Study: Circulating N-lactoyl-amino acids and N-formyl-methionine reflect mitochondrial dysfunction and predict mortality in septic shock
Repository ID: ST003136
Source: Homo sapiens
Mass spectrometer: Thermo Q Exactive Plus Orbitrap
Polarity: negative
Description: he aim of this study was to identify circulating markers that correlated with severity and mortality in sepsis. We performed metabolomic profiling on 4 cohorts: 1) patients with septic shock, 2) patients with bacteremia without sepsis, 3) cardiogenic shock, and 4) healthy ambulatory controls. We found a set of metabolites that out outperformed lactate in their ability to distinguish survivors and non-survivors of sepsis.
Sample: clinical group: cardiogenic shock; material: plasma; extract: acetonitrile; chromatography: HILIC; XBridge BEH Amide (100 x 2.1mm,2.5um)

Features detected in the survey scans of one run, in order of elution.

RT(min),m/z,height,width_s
4.09,291.996,3.4e5,9
4.09,288.986,2.3e5,12
4.09,318.106,2.3e5,6
4.09,273.986,2.1e5,10
4.09,270.975,2.1e5,6
4.09,342.066,1.6e5,5
4.09,343.995,1.4e5,6
4.09,283.119,1.2e5,7
4.09,371.105,1.2e5,11
4.09,149.993,1.1e5,12
4.09,196.008,1.1e5,16
4.09,157.022,9.0e4,13
4.09,378.242,5.6e4,23
4.11,427.162,7.6e5,6
4.11,118.031,7.5e5,8
4.11,171.027,7.4e5,12
4.11,277.074,7.2e5,8
4.11,221.012,6.5e5,5
4.11,93.039,6.4e5,6
4.11,351.110,6.1e5,7
4.11,335.116,5.6e5,7
4.11,424.151,5.5e5,6
4.11,71.014,5.2e5,7
4.11,359.081,5.0e5,9
4.11,74.024,5.0e5,7
4.11,92.518,4.9e5,5
4.11,91.555,4.7e5,5
4.11,115.020,4.5e5,8
4.11,390.144,3.1e5,6
4.11,88.568,3.1e5,5
4.11,196.048,3.0e5,6
4.11,279.088,2.8e5,7
4.11,89.485,2.7e5,6
4.11,147.066,2.6e5,8
4.11,272.098,2.2e5,7
4.11,195.066,2.1e5,6
4.11,334.119,2.1e5,6
4.11,144.045,1.9e5,12
4.11,402.124,1.8e5,9
4.11,269.088,1.6e5,6
4.11,276.077,1.6e5,8
4.11,114.024,1.5e5,8
4.11,350.114,1.5e5,6
4.11,117.034,1.4e5,10
4.11,138.037,1.4e5,7
4.11,445.128,1.4e5,6
4.11,273.075,1.4e5,8
4.11,399.114,1.3e5,9
4.11,282.099,1.2e5,7
4.11,301.060,9.0e4,11
4.11,287.990,8.3e4,9
4.13,246.075,7.8e5,5
4.13,176.002,5.1e5,6
4.13,356.070,4.2e5,8
4.13,222.030,3.2e5,9
4.13,327.130,2.0e5,6
4.13,298.059,1.6e5,5
4.13,226.057,1.6e5,7
4.13,146.061,1.5e5,6
4.13,115.921,1.2e5,9
4.13,135.027,1.1e5,7
4.13,351.133,1.1e5,3
4.13,367.089,1.1e5,13
4.13,198.089,9.9e4,5
4.13,220.022,8.3e4,7
4.15,117.056,6.5e5,6
4.15,205.078,5.7e5,5
4.15,202.068,5.5e5,5
4.15,203.072,5.2e5,14
4.15,160.040,4.7e5,10
4.15,89.028,4.1e5,15
4.15,204.030,3.1e5,10
4.15,200.061,3.0e5,6
4.15,209.067,2.5e5,10
4.15,262.986,2.1e5,12
4.15,89.015,2.1e5,12
4.15,275.090,1.8e5,5
4.15,221.020,9.3e4,9
4.15,135.045,7.1e4,12
4.17,152.047,8.5e5,6
4.17,627.375,3.3e5,7
4.17,245.064,2.5e5,9
4.17,108.057,2.0e5,5
4.17,185.043,1.4e5,9
4.17,135.895,9.2e4,8
4.17,304.034,8.9e4,10
4.19,250.073,1.3e5,12
4.19,146.983,9.4e4,12
4.19,334.043,9.3e4,7
4.19,331.033,8.7e4,6
4.19,167.932,8.4e4,25
4.19,327.067,7.6e4,7
4.19,122.025,7.3e4,5
4.19,427.219,6.5e4,5
4.19,140.913,4.9e4,8
4.21,116.973,4.1e5,30
4.21,221.006,2.4e5,8
4.21,132.027,1.3e5,9
4.21,98.967,1.2e5,22
4.21,383.193,7.2e4,5
